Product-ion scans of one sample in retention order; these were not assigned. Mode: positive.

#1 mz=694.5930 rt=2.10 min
s > 50 % at m/z 694.5950.
m 10–50 % at m/z 100.1130 184.0725 579.5359.
w ≤ 10 % at m/z 83.0871 279.2306 407.2585 532.3481 559.4635 574.4228 577.4654 577.4872 595.4964 634.4426 636.4039 636.4276.

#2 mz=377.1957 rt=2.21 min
s > 50 % at m/z 377.1991.
m 10–50 % at m/z 256.9643 295.1951.
w ≤ 10 % at m/z 196.9109 278.8954 293.2051 317.1808 317.2032 336.2187 360.2730.

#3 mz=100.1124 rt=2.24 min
s > 50 % at m/z 55.0581 83.0878 100.1140.
w ≤ 10 % at m/z 53.0414.

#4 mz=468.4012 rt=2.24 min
s > 50 % at m/z 415.3574 433.3677 468.3969.
m 10–50 % at m/z 283.1761 391.3567 397.3369 405.3712 451.3844.
w ≤ 10 % at m/z 100.1136 109.1025 133.0874 151.1119 215.1848 221.1889 245.2208 259.2432 303.2338 335.2966 379.3315 433.3324 450.3715 451.3545.

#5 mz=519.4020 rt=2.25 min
s > 50 % at m/z 519.3988.
m 10–50 % at m/z 459.1960.
w ≤ 10 % at m/z 239.1609 295.1969 301.2142 302.2165 303.2294 321.2404 415.2301 415.2502 429.2683 436.2180 437.2016 459.2264 459.2602 459.3106 460.2542 465.3760 484.3693 501.3837 501.4308 502.4063.

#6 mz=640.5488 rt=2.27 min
s > 50 % at m/z 640.5497.
m 10–50 % at m/z 577.4768.
w ≤ 10 % at m/z 100.1136 184.0789 210.1524 279.2314 297.2422 403.3569 429.3768 447.3409 459.2162 524.2653 524.3833 525.3696 541.4642 546.3704 559.4462 559.4682 559.4890 580.2946 595.4943 605.4598.

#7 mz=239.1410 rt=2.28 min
s > 50 % at m/z 239.1431.
m 10–50 % at m/z 84.0795 155.0490 163.0745 197.0930.
w ≤ 10 % at m/z 77.0414 105.0324 127.0470 127.0556 154.0758 156.0795 169.0995.

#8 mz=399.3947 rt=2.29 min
s > 50 % at m/z 100.1123 299.1621 300.2919 399.3932.
m 10–50 % at m/z 83.0867 199.0710 279.2214 283.2662 381.3186.
w ≤ 10 % at m/z 55.0623 59.0654 101.0979 101.1116 143.0100 240.1322 300.1801 312.1858 338.9695 339.2393 339.2653.

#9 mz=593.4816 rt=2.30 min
s > 50 % at m/z 593.4828.
m 10–50 % at m/z 558.4589 575.4645 576.4765.
w ≤ 10 % at m/z 100.1138 252.2112 277.2204 279.2278 280.2360 295.2269 319.1949 390.3439 391.3560 403.3524 443.3472 522.4485 533.3576 557.4441 557.4905 561.8134 562.3238 563.3301.

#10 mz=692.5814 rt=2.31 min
s > 50 % at m/z 692.5818.
m 10–50 % at m/z 100.1125.
w ≤ 10 % at m/z 55.0579 83.0869 184.0721 279.2306 541.3202 546.3557 575.4584 575.4769 593.4774 632.1694 632.2703 632.3377 632.4221 632.4429 633.1736 633.4329 634.3817 634.4467 674.4182 675.3605.

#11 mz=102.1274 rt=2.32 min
s > 50 % at m/z 60.0480 102.1294.
m 10–50 % at m/z 60.0846.
w ≤ 10 % at m/z 58.0681 74.0991.

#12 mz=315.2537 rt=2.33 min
s > 50 % at m/z 100.1134 241.1787 256.1290 279.2271 298.2820.
m 10–50 % at m/z 59.0697 95.0903 101.1146 107.0903 121.1001 131.0875 149.0562 159.1077 169.0575 171.1080 185.1120 185.1248 194.9663 214.0841 256.2589 273.1520 298.2003.

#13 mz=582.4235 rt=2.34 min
s > 50 % at m/z 524.3710.
m 10–50 % at m/z 184.0732 582.4235.
w ≤ 10 % at m/z 506.3586.

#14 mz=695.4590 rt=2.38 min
s > 50 % at m/z 554.3367 695.4619.
m 10–50 % at m/z 580.5374 635.4486.
w ≤ 10 % at m/z 100.1135 104.1082 203.0072 262.0805 554.8340 562.3099 562.3286 605.1898 605.2173 633.4344 661.2177 664.2664.

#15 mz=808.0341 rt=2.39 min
s > 50 % at m/z 546.3528.
m 10–50 % at m/z 487.2818 808.0360.

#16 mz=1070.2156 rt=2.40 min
s > 50 % at m/z 546.3511 1070.2183.
m 10–50 % at m/z 487.2792 547.3542.
w ≤ 10 % at m/z 488.2795.

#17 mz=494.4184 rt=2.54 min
s > 50 % at m/z 441.3776 459.3771 477.3906.
m 10–50 % at m/z 86.0981 100.1140 109.1065 395.2339 415.3512 421.2262 434.2895 435.2595 459.3987 477.4125 494.4230.
w ≤ 10 % at m/z 124.9984 166.0657 247.1765 279.2386 417.3749 423.3630 431.3928 435.2848.

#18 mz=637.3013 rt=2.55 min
s > 50 % at m/z 637.3031.
m 10–50 % at m/z 525.1824 581.2436.
w ≤ 10 % at m/z 184.0732 337.0204 393.0833 469.1057.

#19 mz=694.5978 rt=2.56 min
s > 50 % at m/z 694.5952.
m 10–50 % at m/z 100.1130 579.5345.
w ≤ 10 % at m/z 83.0873 184.0732 279.2307 281.2446 405.3806 577.4761 595.5033 634.4393 677.4009.

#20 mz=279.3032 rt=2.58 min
s > 50 % at m/z 98.9765 149.0232 158.9968 159.0325 201.0462.
m 10–50 % at m/z 205.0876 219.0520 219.0910.
w ≤ 10 % at m/z 57.0741 67.0570 88.1166 173.0543 219.0165.

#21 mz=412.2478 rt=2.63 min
s > 50 % at m/z 100.1138 412.2481.
w ≤ 10 % at m/z 83.0863 88.1103.

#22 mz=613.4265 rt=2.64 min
s > 50 % at m/z 613.4205.
m 10–50 % at m/z 279.2312 280.2355 560.4735 578.4868 596.4958.
w ≤ 10 % at m/z 163.1474 171.0995 261.2155 281.2533 297.2431 315.2572 316.2650 317.2626 318.2818 335.2206 405.3758 406.3801 436.3559 560.4457 577.4797 595.4971.

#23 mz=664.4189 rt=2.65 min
s > 50 % at m/z 664.4192.
m 10–50 % at m/z 184.0732.
w ≤ 10 % at m/z 552.2556 604.2966.

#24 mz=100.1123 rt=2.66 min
s > 50 % at m/z 55.0581 83.0879 100.1141.
w ≤ 10 % at m/z 53.0429.

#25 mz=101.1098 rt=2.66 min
s > 50 % at m/z 84.0905 101.1137.
m 10–50 % at m/z 55.0574 56.0608 59.0632.
w ≤ 10 % at m/z 60.0499 83.0876.

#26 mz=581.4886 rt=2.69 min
s > 50 % at m/z 581.4861.
m 10–50 % at m/z 563.4929.
w ≤ 10 % at m/z 59.0624 100.1133 100.1176 155.1068 179.1359 184.0744 295.1018 349.2318 370.3593 440.3416 461.2693 508.3829 521.1968 521.3386 521.3547 521.4062 527.4666 545.4684 545.5004 564.4753.

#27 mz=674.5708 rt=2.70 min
s > 50 % at m/z 674.5700.
m 10–50 % at m/z 100.1128.
w ≤ 10 % at m/z 83.0870 184.0731 279.2286 475.3759 545.2992 557.4569 575.4019 575.4665 611.4116 614.1814 614.4153 616.1685 616.1821 657.4887.

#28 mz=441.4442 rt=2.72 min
s > 50 % at m/z 321.2087.
m 10–50 % at m/z 100.1132 324.3288 381.2339 383.3094.
w ≤ 10 % at m/z 59.0632 88.1129 101.1194 321.1840 321.2380 322.1987 324.3170 340.2017 406.3623.

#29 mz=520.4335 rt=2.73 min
s > 50 % at m/z 503.4058.
m 10–50 % at m/z 239.1621 279.2306 467.3823 485.3941.
w ≤ 10 % at m/z 83.0885 100.1122 104.1057 163.0133 184.0716 223.1683 240.1639 251.1996 255.2068 304.2346 355.2421 369.2776 391.2888 425.3370 467.4109 475.2971 502.3852.

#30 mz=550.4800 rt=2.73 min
s > 50 % at m/z 184.0718 550.4737.
m 10–50 % at m/z 100.1120 104.1047 334.1693 532.3711 532.4567.
w ≤ 10 % at m/z 83.0879 88.1083 221.0835 251.1812 258.1022 369.1217 446.3475 451.3007 490.3310 532.4002 533.2782 533.4608.

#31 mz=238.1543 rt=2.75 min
s > 50 % at m/z 238.1514.
m 10–50 % at m/z 84.0821 86.0648 154.0996 196.1111 196.1421.
w ≤ 10 % at m/z 95.0271 155.0760 196.1590 196.9207.

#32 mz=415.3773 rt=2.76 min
s > 50 % at m/z 88.1159 184.0701 295.1926.
m 10–50 % at m/z 59.0647 88.0771 89.1100 100.1133 119.0920 133.1069 281.2448 397.3134 397.3794 398.3176.
w ≤ 10 % at m/z 102.1282.

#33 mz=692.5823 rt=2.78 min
s > 50 % at m/z 692.5742.
m 10–50 % at m/z 184.0718.
w ≤ 10 % at m/z 59.0610 100.1112 185.0762 279.2253 575.4598 575.4908 593.4459 593.4746 593.4980 632.1536 632.1820 633.1654 656.4062.

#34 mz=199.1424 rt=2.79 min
s > 50 % at m/z 98.9753 157.9767 199.1427.
m 10–50 % at m/z 97.0398 97.9939 98.9557 116.9512 129.1064 139.0028 157.0974 158.0092 181.0252 181.0927.
w ≤ 10 % at m/z 57.9399 83.0879 85.1044 85.9391 100.1150 113.9866.

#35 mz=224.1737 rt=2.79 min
s > 50 % at m/z 224.1775.
m 10–50 % at m/z 82.0721 98.0771 121.0632 140.0490 150.0191 165.1040 182.0836 182.1289.
w ≤ 10 % at m/z 77.0459 87.0430 122.0717.

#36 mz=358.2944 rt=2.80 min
s > 50 % at m/z 341.0930 358.2945.
m 10–50 % at m/z 256.9654 298.2714.
w ≤ 10 % at m/z 87.0456 98.9746 196.9124 212.2350 228.0977 229.0392 272.2650 313.1385 323.2970.

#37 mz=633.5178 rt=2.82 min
s > 50 % at m/z 633.5162.
m 10–50 % at m/z 59.0627.
w ≤ 10 % at m/z 335.1843 353.2028 355.2081 498.1576 511.2911 534.3400 556.1516 571.1700 575.4755 615.4354 616.1884.

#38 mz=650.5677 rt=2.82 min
s > 50 % at m/z 650.5693.
m 10–50 % at m/z 100.1108 184.0742 370.1945 590.4193.
w ≤ 10 % at m/z 74.0970 83.0880 86.0975 256.3005 352.1699 352.1883 563.3962 590.2947.

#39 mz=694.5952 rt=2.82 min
s > 50 % at m/z 579.5321 694.5968.
m 10–50 % at m/z 100.1117.
w ≤ 10 % at m/z 184.0712 279.2307 577.4745 595.4927 634.4450 658.4586.

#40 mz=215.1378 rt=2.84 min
s > 50 % at m/z 113.9503 154.9776.
m 10–50 % at m/z 69.9643 115.0514 131.0799 131.9598 173.1301 196.9228 215.1348.
w ≤ 10 % at m/z 71.9454 97.0642 112.9252 113.0339 141.9545 154.9320 198.1308.

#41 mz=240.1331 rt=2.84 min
s > 50 % at m/z 240.1351.
m 10–50 % at m/z 85.0402 127.0878 180.9803 198.0935.
w ≤ 10 % at m/z 149.0259 156.0742 197.0932 198.1159 223.1143.

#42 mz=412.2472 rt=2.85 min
s > 50 % at m/z 100.1133 412.2483.
w ≤ 10 % at m/z 83.0874 88.1142 325.2752 377.3234 377.3440.

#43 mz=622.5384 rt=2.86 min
s > 50 % at m/z 184.0734 622.5358.
m 10–50 % at m/z 100.1122.
w ≤ 10 % at m/z 340.2498 505.4187 559.4412 562.3302 577.4879 587.4052.

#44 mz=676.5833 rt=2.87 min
s > 50 % at m/z 676.5829.
m 10–50 % at m/z 100.1128 616.1751.
w ≤ 10 % at m/z 83.0887 184.0721 279.2324 557.1468 559.4750 577.4751 616.4156 641.3810.

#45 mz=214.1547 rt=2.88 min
s > 50 % at m/z 113.0352 155.0834 197.1279 214.1572.
m 10–50 % at m/z 85.0420 127.0886 130.1002 172.9904.
w ≤ 10 % at m/z 70.0681 84.0757 84.0848 158.0260 172.1108 172.1395 197.1575.

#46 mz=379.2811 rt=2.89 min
s > 50 % at m/z 379.2852.
m 10–50 % at m/z 214.9502 279.0935 280.0948.
w ≤ 10 % at m/z 100.1113 143.1560 172.9402 194.0947 202.0578 214.9613 249.1451 256.9898 256.9966 257.0080 257.9750 258.9541 258.9640 275.0084 296.1466 318.9776 319.0369 319.1982.

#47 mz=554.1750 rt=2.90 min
s > 50 % at m/z 355.0696 371.1007.
m 10–50 % at m/z 207.0318 223.0629 266.9990 281.0519 554.1747.
w ≤ 10 % at m/z 297.0828 445.1195 519.1428 537.1478.

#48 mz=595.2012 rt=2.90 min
s > 50 % at m/z 59.0647 560.4693 577.5026 578.4951.
m 10–50 % at m/z 542.4460 559.4957.

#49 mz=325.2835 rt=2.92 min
s > 50 % at m/z 88.1110 180.1709 208.1638 308.2598.
m 10–50 % at m/z 85.0414 100.1143 127.0861 139.0118 223.1126 238.1507 280.0915 283.1743 289.2487.
w ≤ 10 % at m/z 242.1120.

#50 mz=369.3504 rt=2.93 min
s > 50 % at m/z 369.3460.
m 10–50 % at m/z 147.1208 161.1299 215.1785 270.1471.
w ≤ 10 % at m/z 59.0625 67.0593 88.1097 100.1069 100.1147 100.1254 135.1159 149.1317 175.1383 197.1331 211.1099 229.1903 233.2282 235.2349 240.1658 270.2086 309.1269.

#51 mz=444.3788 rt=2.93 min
s > 50 % at m/z 59.0625 444.3767.
w ≤ 10 % at m/z 299.1534 361.1774.

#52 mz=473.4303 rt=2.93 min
s > 50 % at m/z 88.0769 88.1134.
w ≤ 10 % at m/z 59.0621 100.1086 209.1584 244.1863.

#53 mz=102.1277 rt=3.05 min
s > 50 % at m/z 60.0479 102.1298.
m 10–50 % at m/z 60.0842.
w ≤ 10 % at m/z 58.0690 74.0988.

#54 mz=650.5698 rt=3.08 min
s > 50 % at m/z 650.5635.
m 10–50 % at m/z 100.1121 184.0720.
w ≤ 10 % at m/z 83.0863 271.1875 306.1353 352.1854 370.1794 370.2020 383.2533 490.3237 509.3855 551.4188 555.1513 563.4057 590.4113 597.4862 632.4734.

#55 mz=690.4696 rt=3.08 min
s > 50 % at m/z 690.4688.
m 10–50 % at m/z 184.0728 630.4792.
w ≤ 10 % at m/z 100.1133 345.2177 346.0074 346.2189 367.2867 383.2433 406.2316 482.3664 575.5121 591.4407 592.5080 629.4628 630.1824 630.5139 655.3855 655.4660 672.3754 673.3785 688.2621.

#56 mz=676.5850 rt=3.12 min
s > 50 % at m/z 616.1766 676.5869.
m 10–50 % at m/z 100.1133.
w ≤ 10 % at m/z 184.0731 331.2562 557.1677 559.4731 616.3932 616.4283 616.4581 616.5154.

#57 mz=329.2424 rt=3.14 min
s > 50 % at m/z 329.2424.
m 10–50 % at m/z 98.9856.
w ≤ 10 % at m/z 62.0687 174.9906 176.9910 250.9987 252.9937 270.1457 312.1861 312.2897.

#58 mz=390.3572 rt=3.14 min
s > 50 % at m/z 330.2420 390.3557.
m 10–50 % at m/z 349.0603 355.2794 357.0618 373.3109.
w ≤ 10 % at m/z 306.1519 313.2805 329.2512 348.2075 355.0563.

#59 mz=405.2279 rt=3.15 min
s > 50 % at m/z 323.2292.
m 10–50 % at m/z 262.1110 320.2450 345.2043.

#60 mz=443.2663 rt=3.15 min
s > 50 % at m/z 309.2105 323.2255.
m 10–50 % at m/z 341.2390.
w ≤ 10 % at m/z 383.2391 383.2484 383.2578 383.2797.

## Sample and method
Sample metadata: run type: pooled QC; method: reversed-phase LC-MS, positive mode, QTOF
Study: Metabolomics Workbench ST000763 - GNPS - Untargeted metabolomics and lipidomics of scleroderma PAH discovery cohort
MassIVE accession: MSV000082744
